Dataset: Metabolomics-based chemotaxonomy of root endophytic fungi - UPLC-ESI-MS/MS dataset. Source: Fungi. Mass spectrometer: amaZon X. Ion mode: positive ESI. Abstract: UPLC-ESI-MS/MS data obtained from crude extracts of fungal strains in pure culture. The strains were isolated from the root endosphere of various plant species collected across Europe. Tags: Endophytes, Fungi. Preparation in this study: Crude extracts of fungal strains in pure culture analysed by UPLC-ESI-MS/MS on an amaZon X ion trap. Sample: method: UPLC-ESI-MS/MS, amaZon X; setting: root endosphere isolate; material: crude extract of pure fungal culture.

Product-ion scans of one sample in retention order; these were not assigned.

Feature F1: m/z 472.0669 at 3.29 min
{"mass": [207.129,234.004,261.965,281.914,310.160,338.075,410.109,410.989,434.342,442.118,444.062,444.300,445.188,446.307,447.852,449.943,452.155,453.055,454.033,454.946,455.174,456.045], "y": [212,260,283,264,1000,348,169,201,165,186,375,501,805,349,207,206,262,191,449,200,166,247]}

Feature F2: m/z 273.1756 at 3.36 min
{"mass": [132.000,137.001,144.082,161.132,181.147,184.960,199.115,217.084,220.084,230.053,236.985,238.085,244.027,245.053,246.067,246.984,254.168,255.055,255.834,256.045,256.200,257.082], "y": [245,130,304,60,75,59,61,89,63,158,223,92,79,103,125,101,635,1000,128,286,115,90]}

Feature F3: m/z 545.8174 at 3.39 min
{"mass": [333.919,335.063,420.991,472.189,473.193,484.188,498.081,498.908,499.807,500.160,500.895,504.007,518.086,518.288,519.135,523.766,526.142,526.988,527.205,528.096,528.870,530.307], "y": [155,185,160,1000,171,187,220,332,174,760,186,154,389,195,597,196,454,252,180,254,159,155]}

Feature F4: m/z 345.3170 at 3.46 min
{"mass": [169.059,313.080,314.104,327.119,328.024], "y": [145,1000,220,114,32]}

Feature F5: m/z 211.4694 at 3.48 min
{"mass": [141.177,154.142,165.966,166.120,169.991,170.193,175.022,182.022,183.076,191.903,192.930,193.136,194.028,209.836], "y": [39,136,106,88,182,35,185,110,1000,122,163,96,37,120]}

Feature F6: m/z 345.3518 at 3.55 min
{"mass": [169.034,313.069,314.059,327.095,328.028], "y": [39,1000,172,128,55]}

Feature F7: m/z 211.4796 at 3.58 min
{"mass": [127.147,129.020,134.080,137.143,138.177,152.052,154.959,165.094,166.083,170.929,171.118,175.116,182.062,191.897,193.115,196.926], "y": [287,90,542,308,465,258,563,1000,140,205,356,237,628,178,101,139]}

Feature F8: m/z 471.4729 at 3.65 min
{"mass": [233.885,261.971,281.989,310.132,312.043,397.984,424.061,425.959,426.234,427.226,428.252,441.987,443.104,443.392,444.165,445.149,445.499,445.818,446.830,452.050,453.170,454.073], "y": [314,1000,298,578,189,181,176,259,569,630,306,407,448,198,559,553,349,210,169,350,275,276]}

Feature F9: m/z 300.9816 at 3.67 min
{"mass": [256.102,281.057,282.095,283.049,284.078], "y": [36,84,112,1000,163]}

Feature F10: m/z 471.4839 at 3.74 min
{"mass": [247.204,261.974,263.136,308.072,309.025,310.059,408.290,409.174,412.100,426.106,426.276,441.934,442.158,443.082,444.081,444.406,444.774,445.086,452.100,452.952,454.100,455.051], "y": [176,1000,179,214,199,831,396,216,201,325,164,292,591,390,702,239,491,390,323,217,489,439]}

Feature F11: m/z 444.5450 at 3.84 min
{"mass": [258.293,276.194,277.247,280.046,287.023,288.139,290.226,304.202,306.224,314.104,359.105,370.273,398.173,408.147,415.137,416.025,417.055,425.209,426.239,427.232,428.307,429.095], "y": [100,408,145,81,73,76,72,206,86,64,75,63,113,89,130,139,101,256,1000,362,264,142]}

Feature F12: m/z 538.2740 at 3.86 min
{"mass": [210.055,311.150,317.835,330.017,335.133,366.799,426.844,466.010,474.994,491.057,492.936,496.047,503.068,507.032,508.998,510.116,515.217,519.087,520.145,521.062,522.008,526.164], "y": [473,445,629,492,616,485,408,432,486,647,416,549,662,536,418,437,543,1000,955,907,806,469]}

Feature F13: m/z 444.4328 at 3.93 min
{"mass": [281.945,290.048,311.118,354.085,354.702,368.773,381.061,398.196,400.072,409.228,410.003,414.994,416.048,425.250,425.968,426.216,427.193,428.188,429.094,429.961,433.533,434.906], "y": [135,144,136,139,138,222,132,248,141,272,217,149,220,527,242,1000,908,450,192,139,134,174]}

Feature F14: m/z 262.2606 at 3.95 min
{"mass": [136.073,141.985,157.935,158.890,161.910,175.937,189.908,201.991,203.904,205.124,217.946,219.001,221.866,222.193,231.110,231.917,233.958,234.847,235.079,243.117,245.048,248.208], "y": [69,69,810,122,71,432,627,70,674,75,1000,128,186,96,113,114,992,93,136,206,70,68]}

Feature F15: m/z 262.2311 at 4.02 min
{"mass": [157.968,175.978,189.921,190.951,192.991,193.928,203.936,204.844,205.201,206.084,217.920,221.945,222.896,233.010,233.996,234.965,235.924,238.982,242.187,243.074,244.033,245.176], "y": [912,611,406,83,80,80,920,81,109,101,1000,217,85,122,845,309,84,89,78,152,148,153]}

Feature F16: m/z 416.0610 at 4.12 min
{"mass": [205.011,293.040,371.155,372.118,373.100,380.865,381.099,386.033,396.142,397.189,398.102,398.353,399.156,400.122], "y": [51,50,433,78,55,54,38,38,47,43,52,48,1000,163]}

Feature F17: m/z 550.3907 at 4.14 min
{"mass": [313.946,374.873,413.928,437.459,487.048,488.023,489.108,502.935,504.068,513.121,525.709,527.512,530.943,531.264,531.615,531.973,532.203,533.145,533.779,533.929,534.229,540.185], "y": [47,50,61,51,106,52,74,55,58,91,50,68,200,46,84,122,112,1000,98,81,184,50]}

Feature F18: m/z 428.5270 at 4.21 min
{"mass": [206.192,220.959,224.108,268.111,305.095,310.110,328.178,338.259,342.051,352.963,382.980,384.182,396.266,401.956,403.751,409.218,410.154,410.388,410.983,412.124,413.196,418.353], "y": [95,92,109,215,94,128,111,149,90,95,87,120,86,139,86,1000,272,231,256,248,117,94]}

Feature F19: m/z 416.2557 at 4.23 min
{"mass": [201.022,205.063,245.040,248.102,343.896,353.048,355.044,367.751,371.168,372.187,381.123,384.996,386.088,387.080,388.200,390.953,396.270,397.223,398.225,399.141,400.092,400.268], "y": [75,121,85,76,128,84,136,78,373,122,165,87,75,105,78,85,149,357,207,1000,269,112]}

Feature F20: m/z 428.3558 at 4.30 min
{"mass": [247.991,268.045,269.079,299.951,310.100,338.015,381.983,384.026,393.100,398.478,399.009,399.989,400.199,404.242,405.415,409.087,409.297,410.230,411.099,412.267,418.117,419.273], "y": [65,299,73,87,111,107,73,68,158,65,64,65,69,66,68,292,139,1000,418,394,78,93]}

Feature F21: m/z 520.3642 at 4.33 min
{"mass": [212.834,221.164,224.022,329.096,334.119,359.052,390.929,435.006,436.525,457.147,460.225,462.070,473.990,475.030,475.903,484.915,486.858,501.160,502.109,503.206,504.168,505.558], "y": [94,88,88,127,86,107,99,86,93,93,103,179,234,94,168,84,85,195,185,1000,318,109]}

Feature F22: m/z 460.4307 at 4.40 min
{"mass": [205.050,249.117,267.169,290.979,292.029,292.961,337.143,360.122,372.088,413.132,415.227,416.170,417.056,423.083,431.930,434.024,439.107,441.012,441.309,442.179,443.174,444.151], "y": [135,99,88,300,317,92,113,145,99,94,667,218,100,131,77,145,103,241,80,250,1000,535]}

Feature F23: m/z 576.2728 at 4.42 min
{"mass": [211.136,326.195,414.301,414.773,431.022,448.196,461.266,471.041,473.338,501.126,516.058,521.252,529.085,529.526,541.101,547.125,552.759,557.176,558.150,559.054,561.175,576.273], "y": [299,614,827,250,254,303,602,251,293,437,293,284,414,400,273,648,319,634,1000,490,330,589]}

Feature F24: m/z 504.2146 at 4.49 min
{"mass": [177.085,205.059,249.034,371.198,415.243,459.223,460.252,461.245,468.951,469.187,470.180,475.043,485.207,486.168,487.198,488.186], "y": [53,125,85,33,52,655,154,38,40,62,45,31,42,36,1000,252]}

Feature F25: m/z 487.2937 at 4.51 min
{"mass": [177.069,205.050,249.040,358.172,371.204,372.161,396.163,399.104,413.929,415.195,438.961,442.153,451.106,458.719,459.191,460.229,468.129,469.149,469.816,470.099,471.079,485.499], "y": [113,217,155,75,98,88,74,64,67,94,63,69,102,77,1000,211,147,310,68,184,129,60]}

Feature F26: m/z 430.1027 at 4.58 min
{"mass": [145.065,146.185,147.117,163.182,171.103,173.129,211.061,225.132,257.055,347.070,374.838,382.007,385.957,395.269,399.130,410.236,411.211,412.148,412.987,413.224,414.253,428.274], "y": [53,49,86,55,94,73,112,68,60,63,56,50,50,80,58,915,297,187,52,212,97,1000]}

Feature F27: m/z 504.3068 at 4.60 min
{"mass": [177.050,325.300,336.116,414.256,438.459,440.104,443.300,458.200,459.195,460.188,469.094,473.045,474.374,477.213,485.110,485.317,486.039,486.698,487.177,488.146,489.147,496.329], "y": [106,91,126,101,92,119,95,126,640,207,227,133,110,135,254,140,277,110,1000,213,103,100]}

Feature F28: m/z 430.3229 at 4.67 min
{"mass": [410.264,411.253,412.251,413.203,414.272,428.283], "y": [148,110,58,93,42,1000]}

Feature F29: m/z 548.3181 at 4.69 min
{"mass": [205.098,353.913,355.086,459.240,460.066,485.042,490.061,500.979,501.987,503.230,504.213,505.125,505.987,519.157,529.211,530.060,530.309,531.193,531.836,532.112,533.131,538.075], "y": [71,61,96,74,65,148,127,141,65,831,263,77,72,78,203,163,98,1000,85,278,68,67]}

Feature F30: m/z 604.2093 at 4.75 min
{"mass": [333.958,361.961,362.994,363.969,417.802,540.979], "y": [57,1000,125,348,43,57]}

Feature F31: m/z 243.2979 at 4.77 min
{"mass": [109.146,115.053,151.053,153.022,164.897,172.171,173.083,174.081,184.115,186.180,191.114,199.115,200.052,205.209,215.191,216.024,217.973,223.209,224.113,225.097,226.011,226.959], "y": [76,86,58,44,74,1000,186,98,226,67,53,53,582,106,75,930,74,139,113,175,65,113]}

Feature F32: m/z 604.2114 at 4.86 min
{"mass": [361.948,362.989,363.946,501.898,519.859,523.918,539.975,541.040,541.812,556.296,557.916,559.889,567.010,572.350,574.275,584.933,585.215,585.912,586.205,586.828,587.221,587.872], "y": [1000,204,297,124,147,129,128,404,148,163,147,300,145,193,481,316,179,595,302,274,268,307]}

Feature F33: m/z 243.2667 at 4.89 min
{"mass": [107.053,129.053,151.147,167.990,169.147,170.041,172.100,181.084,186.022,187.081,198.051,199.932,206.010,207.928,216.024,224.073,225.034,229.084,233.928], "y": [154,277,189,80,128,401,627,330,413,103,91,208,480,199,709,1000,594,431,197]}

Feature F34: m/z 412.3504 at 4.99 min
{"mass": [149.038,151.174,161.175,179.134,251.188,260.044,279.122,301.209,350.980,359.215,368.223,376.335,381.397,382.973,384.994,393.025,394.284,395.224,396.244,397.259,398.285,410.263], "y": [72,86,61,113,86,64,78,70,74,73,64,121,61,98,76,67,484,258,269,1000,155,863]}

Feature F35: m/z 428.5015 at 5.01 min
{"mass": [133.144,164.026,171.062,181.087,199.139,221.060,243.122,382.267,384.261,392.261,396.239,398.321,400.322,409.156,410.252,411.288,412.303,413.191,426.271], "y": [42,31,32,46,47,43,31,84,58,73,30,34,61,49,1000,286,261,69,194]}

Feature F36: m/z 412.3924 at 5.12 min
{"mass": [181.159,225.106,283.205,311.192,347.182,365.197,368.053,369.180,377.115,384.089,384.302,385.076,386.026,389.261,393.167,394.250,395.135,396.226,397.203,401.834,404.680,410.266], "y": [266,173,156,317,143,159,246,209,184,291,293,165,190,150,609,966,929,407,228,174,165,1000]}

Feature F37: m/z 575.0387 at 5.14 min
{"mass": [380.265,394.280,395.301,396.287,412.290,413.293,414.287,415.285,503.272,531.201,544.365,558.331], "y": [40,81,63,102,656,316,1000,225,32,35,41,98]}

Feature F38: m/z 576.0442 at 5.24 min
{"mass": [251.128,396.341,397.379,413.210,414.299,415.267,416.272,545.116,557.272,558.255,574.285], "y": [32,91,34,41,1000,434,35,32,55,100,528]}

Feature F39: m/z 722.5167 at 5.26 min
{"mass": [396.272,413.282,414.327,415.320,416.387,576.292,577.349,578.365,704.423,705.254,720.383], "y": [88,31,408,165,77,979,599,203,118,37,1000]}

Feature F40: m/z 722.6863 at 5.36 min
{"mass": [378.345,398.304,412.274,414.309,415.302,416.389,558.333,576.303,577.289,578.309,578.746,579.286,704.426,705.409,720.409,720.684], "y": [38,64,47,530,297,47,38,1000,721,213,39,59,66,42,165,31]}

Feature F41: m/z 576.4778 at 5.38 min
{"mass": [378.292,379.358,380.273,396.291,397.312,398.345,414.353,415.360,416.292,417.354,516.236,517.329,557.145,558.270,559.263,560.195], "y": [66,103,57,193,92,322,1000,229,741,64,48,36,52,521,344,57]}

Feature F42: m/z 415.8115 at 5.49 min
{"mass": [157.152,161.106,181.019,183.075,199.107,253.252,285.152,311.062,313.112,342.137,344.302,363.031,370.210,371.208,372.206,379.203,380.124,396.173,397.174,398.206,399.131,414.309], "y": [55,80,119,174,72,68,54,57,75,61,112,68,93,81,57,152,89,114,625,211,183,1000]}

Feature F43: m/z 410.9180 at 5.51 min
{"mass": [143.061,150.179,164.144,166.160,167.156,340.275,365.091,366.230,367.215,368.289,382.264,383.305,384.288,391.169,392.074,392.361,393.207,393.968,394.242,395.261,396.278,409.235], "y": [87,112,180,154,109,139,115,327,82,79,309,149,224,92,197,140,182,73,191,1000,248,203]}

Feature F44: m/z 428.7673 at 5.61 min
{"mass": [151.116,174.992,181.120,195.064,240.990,260.220,265.081,283.152,288.275,340.211,358.335,382.285,383.330,384.096,392.234,393.170,400.180,409.259,410.200,411.136,412.262,426.334], "y": [84,120,94,104,92,398,84,91,83,82,120,655,108,100,107,117,164,204,1000,518,699,118]}

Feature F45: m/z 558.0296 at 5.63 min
{"mass": [366.318,380.334,381.361,396.339,397.324,398.313,399.313,440.335,454.329,455.306,456.323,457.277,542.323,556.299], "y": [48,142,31,108,34,1000,81,33,213,73,153,50,33,51]}

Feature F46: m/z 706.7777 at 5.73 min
{"mass": [253.303,380.291,381.313,398.261,398.397,399.291,400.291,560.308,561.293,561.513,562.399], "y": [33,79,36,354,64,149,84,1000,696,52,180]}

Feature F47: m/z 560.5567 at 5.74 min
{"mass": [380.280,398.293,399.309], "y": [56,1000,240]}

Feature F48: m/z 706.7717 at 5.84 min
{"mass": [380.307,398.346,399.336,400.297,560.360,561.384,562.367,704.503], "y": [76,385,225,69,1000,670,128,162]}

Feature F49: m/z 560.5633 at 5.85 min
{"mass": [380.310,381.269,398.326,399.271,400.286], "y": [82,34,1000,345,70]}

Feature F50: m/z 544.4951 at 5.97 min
{"mass": [332.932,366.281,367.314,369.171,380.315,381.325,398.270,399.262,413.335,431.225,435.203,468.226,471.188,487.053,496.403,526.496,527.585,528.331], "y": [31,76,74,38,333,130,1000,511,35,52,36,56,69,31,35,31,33,80]}

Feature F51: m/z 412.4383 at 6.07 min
{"mass": [145.139,150.120,164.154,166.131,169.127,171.114,173.114,206.157,207.233,211.185,225.068,234.202,267.123,268.144,382.192,384.316,394.237,395.315,396.262,397.244,398.285,410.246], "y": [55,67,56,73,66,68,175,126,72,66,58,85,404,58,120,61,141,122,168,1000,212,551]}

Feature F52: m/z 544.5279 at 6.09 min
{"mass": [223.188,367.304,381.309,398.335,399.322,400.275,430.236,469.100,470.110,472.230,484.127,485.869,498.087,500.131,507.128,515.119,524.780,525.239,526.157,526.836,527.214,528.281], "y": [101,110,216,1000,420,193,157,113,186,266,101,122,114,304,171,119,123,376,353,107,430,419]}

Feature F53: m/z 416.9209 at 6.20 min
{"mass": [143.077,159.190,173.153,183.097,186.075,195.994,225.178,253.158,254.143,255.100,261.049,271.163,272.148,295.127,313.111,314.073,331.181,381.175,397.159,398.331,399.235,415.256], "y": [152,167,216,208,115,135,102,1000,191,115,105,421,184,133,322,214,126,628,643,441,452,410]}

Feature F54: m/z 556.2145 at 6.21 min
{"mass": [380.324,381.377,396.282,397.308,398.330,440.328,441.342,442.374,454.279,455.260,456.327,457.334,509.317,510.306,511.334,512.329,537.246,538.296,539.124], "y": [93,41,107,50,121,785,257,54,89,48,870,259,1000,426,139,37,155,100,45]}

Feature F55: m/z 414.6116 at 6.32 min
{"mass": [141.187,145.059,146.059,166.110,173.021,179.084,181.086,186.095,195.089,199.136,208.177,209.049,211.136,213.145,231.022,251.124,269.143,270.169,281.151,379.121,395.150,396.356], "y": [87,312,100,85,122,70,196,65,171,95,74,91,491,126,66,593,1000,115,134,155,66,179]}

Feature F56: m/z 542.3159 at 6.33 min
{"mass": [380.350,381.390,439.351,440.324,441.311,442.421], "y": [141,56,63,1000,336,59]}

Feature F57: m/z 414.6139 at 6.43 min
{"mass": [131.081,145.169,181.055,182.059,183.096,195.102,209.073,211.188,251.115,269.178,309.073,311.017,314.071,327.008,329.145,337.201,379.142,395.175,396.248,397.234,398.331,412.246], "y": [99,157,312,102,122,125,148,225,82,270,132,79,74,121,94,73,71,312,1000,515,115,398]}

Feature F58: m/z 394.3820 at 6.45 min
{"mass": [145.067,155.044,167.105,173.139,181.171,186.240,193.055,197.110,209.035,225.072,249.177,251.219,267.170,267.982,268.237,295.084,350.092,364.234,377.124,378.378,379.313,392.256], "y": [241,122,86,324,83,86,137,109,86,117,189,157,595,75,86,131,79,80,89,130,421,1000]}

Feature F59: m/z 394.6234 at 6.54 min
{"mass": [145.105,147.112,150.068,152.165,155.037,162.157,164.165,166.135,192.230,195.090,201.219,204.183,232.116,240.128,269.263,350.207,351.184,366.221,378.209,379.312,380.246,381.243], "y": [352,152,941,473,168,562,851,1000,184,222,160,125,169,175,122,427,167,264,156,570,290,681]}

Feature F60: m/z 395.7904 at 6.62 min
{"mass": [131.147,145.070,152.147,159.138,164.151,171.040,173.151,175.017,195.080,197.118,211.118,269.168,308.991,352.102,354.273,366.291,377.160,378.093,380.272,381.208,382.338,394.282], "y": [46,107,55,65,74,115,112,76,66,85,80,92,55,77,58,60,84,53,63,366,58,1000]}
